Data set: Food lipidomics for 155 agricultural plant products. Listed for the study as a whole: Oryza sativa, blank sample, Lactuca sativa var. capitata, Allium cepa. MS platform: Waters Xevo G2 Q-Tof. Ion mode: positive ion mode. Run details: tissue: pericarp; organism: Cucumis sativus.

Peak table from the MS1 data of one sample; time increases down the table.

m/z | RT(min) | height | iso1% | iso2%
383.366 | 8.78 | 1.0e3 | - | -
255.212 | 8.78 | 9.6e2 | - | -
128.104 | 8.78 | 7.5e2 | - | -
992.861 | 8.80 | 4.6e2 | - | -
392.286 | 8.81 | 7.1e2 | - | -
1006.848 | 8.81 | 5.6e2 | 45 | -
696.572 | 8.81 | 5.2e2 | - | -
1381.262 | 8.81 | 5.0e2 | - | -
865.805 | 8.81 | 5.0e2 | - | -
279.156 | 8.81 | 4.7e2 | - | -
1368.168 | 8.81 | 4.5e2 | 84 | -
125.112 | 8.81 | 4.2e2 | - | -
951.848 | 8.82 | 8.2e2 | - | -
731.640 | 8.82 | 8.2e2 | - | -
865.787 | 8.82 | 7.9e2 | - | -
713.487 | 8.82 | 6.5e2 | - | -
149.026 | 8.82 | 5.8e2 | - | -
696.581 | 8.82 | 5.3e2 | - | -
760.660 | 8.82 | 4.7e2 | - | -
171.142 | 8.82 | 4.5e2 | - | -
691.506 | 8.83 | 7.2e2 | 25 | -
715.510 | 8.83 | 6.2e2 | - | -
733.632 | 8.83 | 6.0e2 | - | -
893.534 | 8.83 | 5.4e2 | - | -
866.811 | 8.83 | 4.9e2 | - | -
966.809 | 8.84 | 5.0e2 | - | -
891.806 | 8.85 | 6.1e2 | - | -
995.880 | 8.85 | 4.5e2 | - | -
673.486 | 8.85 | 4.4e2 | - | -
393.355 | 8.85 | 4.0e2 | - | -
142.121 | 8.85 | 3.9e2 | - | -
781.561 | 8.85 | 3.5e2 | - | -
427.368 | 8.85 | 4.4e2 | - | -
1022.881 | 8.85 | 4.0e2 | - | -
575.510 | 8.85 | 3.9e2 | - | -
712.490 | 8.86 | 1.5e3 | - | -
994.856 | 8.86 | 5.6e2 | - | -
748.699 | 8.86 | 5.1e2 | - | -
758.549 | 8.86 | 5.1e2 | - | -
759.580 | 8.86 | 3.5e2 | - | -
954.879 | 8.87 | 1.0e3 | - | -
149.023 | 8.87 | 9.4e2 | - | -
968.848 | 8.87 | 8.5e2 | 59 | -
1278.348 | 8.87 | 6.8e2 | - | -
759.680 | 8.87 | 3.9e2 | - | -
714.502 | 8.87 | 1.1e3 | - | -
700.660 | 8.87 | 1.0e3 | 56 | -
872.587 | 8.87 | 9.8e2 | - | -
183.149 | 8.87 | 7.3e2 | - | -
114.090 | 8.87 | 6.6e2 | - | -
693.446 | 8.87 | 5.9e2 | - | -
756.564 | 8.87 | 5.1e2 | - | -
893.832 | 8.87 | 4.7e2 | - | -
792.560 | 8.87 | 4.7e2 | - | -
723.596 | 8.87 | 3.9e2 | - | -
996.885 | 8.87 | 3.6e2 | - | -
965.820 | 8.88 | 1.3e3 | - | -
536.440 | 8.88 | 8.6e2 | - | -
758.574 | 8.88 | 6.1e2 | - | -
796.732 | 8.88 | 3.6e2 | - | -
170.127 | 8.88 | 1.4e3 | - | -
733.659 | 8.88 | 9.0e2 | - | -
139.122 | 8.88 | 7.7e2 | - | -
804.751 | 8.88 | 4.4e2 | - | -
573.483 | 8.88 | 4.3e2 | - | -
837.783 | 8.88 | 4.2e2 | - | -
191.179 | 8.89 | 6.8e2 | - | -
818.757 | 8.89 | 5.6e2 | - | -
888.820 | 8.89 | 5.0e2 | - | -
1219.382 | 8.89 | 4.7e2 | - | -
780.550 | 8.89 | 3.6e2 | 59 | -
734.684 | 8.90 | 1.4e3 | - | -
746.672 | 8.90 | 7.7e2 | - | -
217.193 | 8.90 | 7.0e2 | - | -
818.783 | 8.90 | 5.8e2 | 45 | -
203.174 | 8.90 | 5.7e2 | - | -
562.536 | 8.90 | 5.7e2 | - | -
760.693 | 8.92 | 1.4e3 | 64 | -
833.784 | 8.92 | 1.1e3 | 39 | -
879.598 | 8.92 | 7.5e2 | - | -
1381.225 | 8.92 | 7.3e2 | - | -
831.777 | 8.92 | 6.7e2 | - | -
327.307 | 8.92 | 6.4e2 | - | -
205.196 | 8.92 | 5.3e2 | - | -
836.748 | 8.92 | 5.2e2 | - | -
708.656 | 8.92 | 4.6e2 | - | -
724.604 | 8.92 | 4.5e2 | - | -
807.517 | 8.92 | 4.2e2 | - | -
279.231 | 8.94 | 1.5e3 | - | -
203.180 | 8.94 | 1.2e3 | - | -
1369.262 | 8.94 | 8.9e2 | - | -
839.792 | 8.94 | 8.3e2 | - | -
759.669 | 8.94 | 7.8e2 | - | -
219.208 | 8.94 | 4.8e2 | - | -
231.213 | 8.94 | 4.1e2 | - | -
563.539 | 8.94 | 3.9e2 | - | -
188.956 | 8.97 | 1.3e3 | - | -
396.368 | 8.97 | 1.3e3 | - | -
1393.269 | 8.97 | 1.1e3 | 120 | 49
692.520 | 8.97 | 7.0e2 | - | -
